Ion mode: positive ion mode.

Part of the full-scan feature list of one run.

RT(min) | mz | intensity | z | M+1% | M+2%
10.10 | 147.055 | 4.6e4 | - | - | -
10.12 | 120.066 | 4.6e5 | - | - | -
10.12 | 265.111 | 2.0e5 | - | - | -
10.12 | 391.097 | 9.2e4 | - | - | -
10.12 | 209.077 | 6.5e4 | - | - | -
10.12 | 896.761 | 5.8e4 | - | - | -
10.12 | 857.058 | 5.1e4 | - | - | -
10.12 | 613.095 | 4.9e4 | - | - | -
10.12 | 190.071 | 4.4e4 | - | - | -
10.15 | 275.134 | 1.0e5 | - | - | -
10.15 | 855.064 | 9.0e4 | - | - | -
10.15 | 272.980 | 8.3e4 | - | - | -
10.15 | 274.107 | 6.5e4 | - | - | -
10.15 | 912.162 | 3.9e4 | - | - | -
10.17 | 167.069 | 6.4e4 | - | - | -
10.17 | 465.992 | 4.9e4 | - | - | -
10.17 | 350.064 | 4.5e4 | - | - | -
10.17 | 506.014 | 4.5e4 | - | - | -
10.17 | 400.147 | 4.3e4 | - | - | -
10.20 | 298.058 | 2.3e5 | - | - | -
10.20 | 199.181 | 1.3e5 | - | - | -
10.20 | 316.055 | 9.0e4 | - | - | -
10.20 | 132.121 | 6.5e4 | - | - | -
10.20 | 350.088 | 6.4e4 | - | - | -
10.20 | 85.048 | 5.9e4 | - | - | -
10.20 | 361.086 | 5.2e4 | - | - | -
10.20 | 237.196 | 4.3e4 | - | - | -
10.22 | 205.082 | 3.6e5 | - | - | -
10.22 | 450.018 | 3.5e5 | - | - | -
10.22 | 452.012 | 9.0e4 | - | - | -
10.22 | 356.129 | 8.8e4 | - | - | -
10.22 | 205.191 | 7.5e4 | - | - | -
10.22 | 97.028 | 5.4e4 | - | - | -
10.22 | 326.039 | 5.2e4 | - | - | -
10.22 | 320.061 | 5.1e4 | - | - | -
10.22 | 755.139 | 4.1e4 | - | - | -
10.25 | 320.108 | 1.3e5 | - | - | -
10.25 | 205.045 | 1.0e5 | - | - | -
10.25 | 247.092 | 9.8e4 | - | - | -
10.25 | 325.042 | 8.3e4 | - | - | -
10.25 | 259.092 | 7.5e4 | - | - | -
10.25 | 138.091 | 6.3e4 | - | - | -
10.25 | 128.071 | 5.3e4 | - | - | -
10.25 | 302.086 | 4.8e4 | - | - | -
10.25 | 137.065 | 4.5e4 | - | - | -
10.25 | 126.055 | 4.1e4 | - | - | -
10.27 | 338.119 | 3.7e5 | 1 | 12 | -
10.27 | 323.108 | 1.9e5 | 1 | 14 | -
10.27 | 626.111 | 1.2e5 | 1 | 47 | -
10.27 | 313.143 | 1.0e5 | - | - | -
10.27 | 139.052 | 8.7e4 | - | - | -
10.27 | 422.035 | 8.2e4 | - | - | -
10.27 | 324.092 | 7.6e4 | - | - | -
10.27 | 325.055 | 7.0e4 | - | - | -
10.27 | 322.124 | 5.6e4 | - | - | -
10.27 | 423.032 | 4.6e4 | - | - | -
10.27 | 236.124 | 4.5e4 | - | - | -
10.27 | 168.065 | 4.2e4 | - | - | -
10.30 | 631.067 | 2.2e5 | 1 | 43 | -
10.30 | 213.048 | 2.1e5 | - | - | -
10.30 | 260.053 | 2.1e5 | - | - | -
10.30 | 625.114 | 1.2e5 | - | - | -
10.30 | 187.073 | 1.0e5 | - | - | -
10.30 | 405.009 | 7.3e4 | - | - | -
10.30 | 792.151 | 4.6e4 | - | - | -
10.32 | 204.086 | 4.3e5 | - | - | -
10.32 | 630.069 | 2.1e5 | - | - | -
10.32 | 615.153 | 1.1e5 | - | - | -
10.32 | 652.051 | 6.5e4 | - | - | -
10.32 | 322.017 | 4.5e4 | - | - | -
10.32 | 184.100 | 4.1e4 | - | - | -
10.35 | 210.061 | 2.1e5 | - | - | -
10.35 | 757.087 | 1.6e5 | 1 | 42 | -
10.35 | 233.076 | 1.4e5 | - | - | -
10.35 | 249.119 | 1.3e5 | - | - | -
10.35 | 616.150 | 1.2e5 | 1 | 53 | -
10.35 | 324.058 | 7.2e4 | - | - | -
10.35 | 653.050 | 6.1e4 | - | - | -
10.35 | 259.105 | 4.8e4 | - | - | -
10.35 | 164.128 | 4.4e4 | - | - | -
10.35 | 156.991 | 4.2e4 | - | - | -
10.37 | 277.115 | 3.4e5 | - | - | -
10.37 | 292.113 | 2.6e5 | 1 | 31 | -
10.37 | 184.141 | 1.0e5 | - | - | -
10.37 | 239.148 | 6.8e4 | - | - | -
10.37 | 235.056 | 4.7e4 | - | - | -
10.40 | 275.087 | 4.6e5 | - | - | -
10.40 | 241.031 | 3.1e5 | - | - | -
10.40 | 251.041 | 2.9e5 | - | - | -
10.40 | 315.079 | 1.5e5 | - | - | -
10.40 | 360.113 | 9.2e4 | - | - | -
10.42 | 88.112 | 3.3e5 | - | - | -
10.42 | 271.027 | 2.9e5 | - | - | -
10.42 | 340.027 | 2.8e5 | - | - | -
10.42 | 248.042 | 1.8e5 | - | - | -
10.42 | 98.984 | 1.1e5 | - | - | -
10.42 | 229.022 | 5.0e4 | - | - | -
10.42 | 276.118 | 4.8e4 | - | - | -
10.45 | 235.092 | 1.2e5 | - | - | -
10.45 | 163.071 | 9.4e4 | - | - | -
10.45 | 461.358 | 6.6e4 | - | - | -
10.45 | 347.167 | 6.5e4 | - | - | -
10.45 | 250.044 | 5.1e4 | - | - | -
10.45 | 460.110 | 5.1e4 | - | - | -
10.45 | 449.336 | 4.9e4 | - | - | -
10.45 | 331.076 | 4.4e4 | - | - | -
10.47 | 232.140 | 1.6e5 | - | - | -
10.47 | 255.008 | 1.3e5 | - | - | -
10.47 | 287.001 | 8.2e4 | - | - | -
10.47 | 401.060 | 6.8e4 | - | - | -
10.47 | 130.046 | 4.3e4 | - | - | -
10.47 | 492.008 | 4.2e4 | - | - | -
10.47 | 176.092 | 4.1e4 | - | - | -
10.47 | 231.124 | 4.0e4 | - | - | -
10.50 | 146.165 | 9.6e4 | - | - | -
10.50 | 260.076 | 6.0e4 | - | - | -
10.50 | 291.082 | 5.8e4 | - | - | -
10.50 | 233.042 | 4.9e4 | - | - | -
10.50 | 400.147 | 4.7e4 | - | - | -
10.50 | 236.998 | 4.5e4 | - | - | -
10.50 | 424.089 | 4.4e4 | - | - | -
10.52 | 351.048 | 2.1e5 | 1 | 15 | -
10.52 | 442.099 | 7.2e4 | - | - | -
10.52 | 139.040 | 7.2e4 | - | - | -
10.52 | 137.046 | 4.8e4 | - | - | -
10.52 | 174.998 | 4.7e4 | - | - | -
10.55 | 142.026 | 3.5e5 | - | - | -
10.55 | 365.068 | 1.4e5 | - | - | -
10.55 | 349.054 | 9.9e4 | - | - | -
10.55 | 164.008 | 9.7e4 | - | - | -
10.55 | 176.139 | 8.5e4 | - | - | -
10.55 | 337.087 | 7.7e4 | - | - | -
10.55 | 346.046 | 6.3e4 | - | - | -
10.55 | 373.029 | 5.1e4 | - | - | -
10.57 | 268.103 | 6.1e4 | - | - | -
10.57 | 70.065 | 5.3e4 | - | - | -
10.60 | 209.003 | 5.0e4 | - | - | -
10.62 | 263.108 | 8.0e4 | - | - | -
10.62 | 273.071 | 7.9e4 | - | - | -
10.62 | 252.992 | 7.2e4 | - | - | -
10.62 | 204.050 | 6.8e4 | - | - | -
10.62 | 204.134 | 5.7e4 | - | - | -
10.62 | 243.058 | 4.5e4 | - | - | -
10.62 | 868.136 | 4.0e4 | - | - | -
10.65 | 263.112 | 5.1e4 | - | - | -
10.65 | 89.107 | 4.7e4 | - | - | -
10.65 | 221.003 | 4.5e4 | - | - | -
10.67 | 221.077 | 3.7e5 | - | - | -
10.67 | 245.113 | 2.9e5 | - | - | -
10.67 | 262.103 | 1.7e5 | - | - | -
10.67 | 319.160 | 1.3e5 | - | - | -
10.67 | 70.065 | 1.1e5 | - | - | -
10.67 | 250.051 | 1.0e5 | - | - | -
10.67 | 219.134 | 9.6e4 | - | - | -
10.67 | 264.121 | 8.8e4 | - | - | -
10.67 | 233.059 | 8.5e4 | - | - | -
10.67 | 164.085 | 7.6e4 | - | - | -
10.67 | 324.058 | 6.8e4 | - | - | -
10.67 | 379.072 | 6.0e4 | - | - | -
10.67 | 307.026 | 5.5e4 | - | - | -
10.67 | 333.151 | 5.1e4 | - | - | -
10.67 | 162.022 | 5.0e4 | - | - | -
10.67 | 245.057 | 4.0e4 | - | - | -
10.70 | 270.148 | 4.2e5 | 1 | 12 | -
10.70 | 290.145 | 2.5e5 | - | - | -
10.70 | 116.071 | 1.3e5 | - | - | -
10.70 | 184.005 | 8.4e4 | - | - | -
10.70 | 301.053 | 7.4e4 | - | - | -
10.70 | 486.090 | 7.3e4 | - | - | -
10.70 | 325.055 | 5.8e4 | - | - | -
10.70 | 72.081 | 5.6e4 | - | - | -
10.70 | 110.071 | 5.5e4 | - | - | -
10.70 | 760.583 | 5.4e4 | - | - | -
10.70 | 138.076 | 5.1e4 | - | - | -
10.70 | 473.264 | 4.9e4 | - | - | -
10.70 | 280.136 | 4.6e4 | - | - | -
10.70 | 199.108 | 4.5e4 | - | - | -
10.70 | 260.053 | 4.4e4 | - | - | -
10.72 | 387.070 | 2.8e5 | 1 | 14 | -
10.72 | 283.018 | 2.0e5 | - | - | -
10.72 | 243.026 | 1.9e5 | - | - | -
10.72 | 184.139 | 1.0e5 | - | - | -
10.72 | 349.073 | 5.1e4 | - | - | -
10.72 | 289.053 | 5.0e4 | - | - | -
10.72 | 87.055 | 4.9e4 | - | - | -
10.72 | 248.076 | 4.8e4 | - | - | -
10.72 | 363.053 | 4.1e4 | - | - | -
10.75 | 234.077 | 5.2e5 | 1 | 9 | -
10.75 | 231.011 | 4.7e5 | - | - | -
10.75 | 131.047 | 3.2e5 | - | - | -
10.75 | 248.087 | 3.1e5 | - | - | -
10.75 | 357.055 | 2.5e5 | - | - | -
10.75 | 391.101 | 2.2e5 | - | - | -
10.75 | 262.139 | 1.3e5 | - | - | -
10.75 | 118.079 | 1.2e5 | - | - | -
10.75 | 98.984 | 1.1e5 | - | - | -
10.75 | 386.146 | 1.0e5 | - | - | -
10.75 | 233.027 | 1.0e5 | - | - | -
10.75 | 308.109 | 1.0e5 | - | - | -
10.75 | 76.021 | 9.3e4 | - | - | -
